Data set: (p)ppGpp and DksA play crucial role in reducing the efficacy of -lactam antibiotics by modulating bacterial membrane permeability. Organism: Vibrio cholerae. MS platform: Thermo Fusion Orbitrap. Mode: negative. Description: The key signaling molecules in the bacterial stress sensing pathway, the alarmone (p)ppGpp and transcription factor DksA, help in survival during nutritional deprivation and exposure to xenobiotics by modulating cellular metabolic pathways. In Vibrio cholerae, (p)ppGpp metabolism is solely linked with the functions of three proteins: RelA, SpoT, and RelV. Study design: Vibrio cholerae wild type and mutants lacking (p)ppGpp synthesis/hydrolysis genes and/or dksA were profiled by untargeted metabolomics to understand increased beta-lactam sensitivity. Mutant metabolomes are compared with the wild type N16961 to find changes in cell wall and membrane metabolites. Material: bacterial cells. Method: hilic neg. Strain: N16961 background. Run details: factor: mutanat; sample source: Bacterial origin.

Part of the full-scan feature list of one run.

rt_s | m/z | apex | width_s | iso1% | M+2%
1118 | 134.8945 | 3.3e4 | 19 | - | -
1118 | 362.8201 | 9.2e3 | 120 | - | -
1118 | 662.7672 | 5.5e3 | 204 | - | -
1120 | 98.9667 | 4.8e4 | 25 | - | -
1122 | 116.9723 | 5.5e4 | 30 | - | -
1124 | 101.0242 | 5.6e4 | 21 | - | -
1124 | 127.0147 | 7.6e3 | 85 | - | -
1127 | 122.0246 | 6.5e4 | 114 | - | -
1127 | 116.9723 | 5.2e4 | 10 | - | -
1127 | 524.7718 | 6.8e3 | 39 | - | -
1129 | 127.0011 | 3.7e4 | 17 | - | -
1129 | 131.0712 | 1.2e4 | 662 | - | -
1129 | 144.0664 | 6.6e3 | 17 | - | -
1129 | 670.8379 | 5.0e3 | 62 | - | -
1131 | 566.7878 | 6.5e3 | 218 | - | -
1131 | 624.7464 | 5.4e3 | 17 | - | -
1132 | 482.8443 | 8.8e3 | 67 | - | -
1132 | 664.7650 | 6.1e3 | 51 | - | -
1134 | 101.0242 | 5.2e4 | 16 | - | -
1134 | 98.9667 | 5.1e4 | 21 | - | -
1134 | 171.1026 | 4.0e4 | 150 | - | -
1134 | 306.8535 | 6.8e3 | 76 | - | -
1136 | 352.9451 | 9.1e3 | 109 | - | -
1136 | 280.8876 | 6.4e3 | 30 | - | -
1136 | 558.8924 | 5.7e3 | 95 | - | -
1138 | 127.0011 | 3.1e4 | 9 | - | -
1138 | 264.9610 | 1.4e4 | 350 | - | -
1139 | 137.0243 | 7.9e3 | 264 | - | -
1143 | 116.9723 | 5.1e4 | 16 | - | -
1146 | 102.0195 | 1.1e4 | 449 | - | -
1148 | 101.0242 | 5.8e4 | 16 | - | -
1148 | 127.0011 | 3.3e4 | 12 | - | -
1148 | 87.0086 | 1.7e4 | 548 | - | -
1148 | 128.0352 | 1.7e4 | 793 | - | -
1150 | 115.0399 | 4.5e4 | 111 | - | -
1150 | 143.0712 | 3.9e4 | 65 | - | -
1150 | 93.0092 | 6.7e3 | 72 | - | -
1150 | 151.0511 | 5.0e3 | 79 | - | -
1152 | 384.8671 | 1.9e4 | 600 | - | -
1152 | 99.0450 | 5.7e3 | 16 | - | -
1152 | 194.9556 | 5.2e3 | 18 | - | -
1154 | 98.9667 | 4.8e4 | 25 | - | -
1154 | 132.0300 | 5.3e3 | 19 | - | -
1154 | 94.0296 | 5.3e3 | 159 | - | -
1155 | 159.0661 | 5.1e3 | 23 | - | -
1157 | 116.0352 | 1.6e4 | 324 | - | -
1157 | 114.0195 | 1.5e4 | 444 | - | -
1157 | 240.9164 | 9.5e3 | 79 | - | -
1157 | 362.9381 | 7.5e3 | 134 | - | -
1159 | 157.0869 | 3.2e4 | 11 | - | -
1159 | 158.9117 | 2.5e4 | 81 | - | -
1159 | 312.9270 | 5.9e3 | 78 | - | -
1159 | 155.0461 | 4.9e3 | 65 | - | -
1161 | 98.0246 | 3.8e4 | 25 | - | -
1161 | 167.8775 | 2.1e4 | 138 | - | -
1161 | 169.8771 | 1.9e4 | 140 | - | -
1161 | 84.0089 | 1.7e4 | 32 | - | -
1161 | 180.8400 | 8.0e3 | 48 | - | -
1161 | 173.1183 | 7.0e3 | 21 | - | -
1161 | 119.0249 | 6.5e3 | 81 | - | -
1161 | 129.0304 | 5.0e3 | 25 | - | -
1162 | 265.1481 | 5.1e4 | 12 | 14 | -
1162 | 169.8745 | 9.1e3 | 21 | - | -
1162 | 211.1340 | 5.2e3 | 116 | - | -
1164 | 134.8945 | 4.2e4 | 39 | - | -
1164 | 129.0556 | 4.1e4 | 21 | - | -
1164 | 309.1746 | 1.3e4 | 9 | - | -
1164 | 353.2006 | 1.1e4 | 9 | - | -
1164 | 212.9893 | 7.9e3 | 131 | - | -
1164 | 99.0198 | 6.7e3 | 136 | - | -
1164 | 395.1302 | 5.3e3 | 7 | - | -
1166 | 171.1026 | 4.2e4 | 60 | - | -
1166 | 220.9710 | 3.8e4 | 173 | - | -
1166 | 158.9117 | 3.2e4 | 28 | - | -
1166 | 297.2437 | 1.9e4 | 19 | 19 | -
1166 | 409.1460 | 1.7e4 | 11 | - | -
1166 | 208.9943 | 6.4e3 | 21 | - | -
1166 | 157.0516 | 5.6e3 | 16 | - | -
1168 | 241.2174 | 3.6e4 | 11 | - | -
1168 | 293.1795 | 3.4e4 | 9 | - | -
1168 | 160.9113 | 2.9e4 | 67 | - | -
1168 | 423.1617 | 1.5e4 | 7 | - | -
1168 | 323.1689 | 1.0e4 | 7 | - | -
1168 | 178.8404 | 8.0e3 | 90 | - | -
1168 | 271.2281 | 7.8e3 | 14 | - | -
1168 | 460.9153 | 7.2e3 | 69 | - | -
1168 | 385.1015 | 6.9e3 | 7 | - | -
1168 | 171.0672 | 6.4e3 | 14 | - | -
1168 | 72.0089 | 5.0e3 | 57 | - | -
1169 | 267.2332 | 1.4e4 | 9 | - | -
1169 | 299.2594 | 9.9e3 | 12 | - | -
1169 | 337.2058 | 9.5e3 | 9 | - | -
1169 | 99.0086 | 8.8e3 | 99 | - | -
1169 | 114.9361 | 6.2e3 | 27 | - | -
1169 | 152.0464 | 5.5e3 | 27 | - | -
1169 | 321.2108 | 5.4e3 | 7 | - | -
1171 | 83.0249 | 5.0e4 | 58 | - | -
1171 | 269.2488 | 5.0e4 | 9 | 18 | -
1171 | 89.0242 | 4.6e4 | 35 | - | -
1171 | 95.0249 | 1.3e4 | 51 | - | -
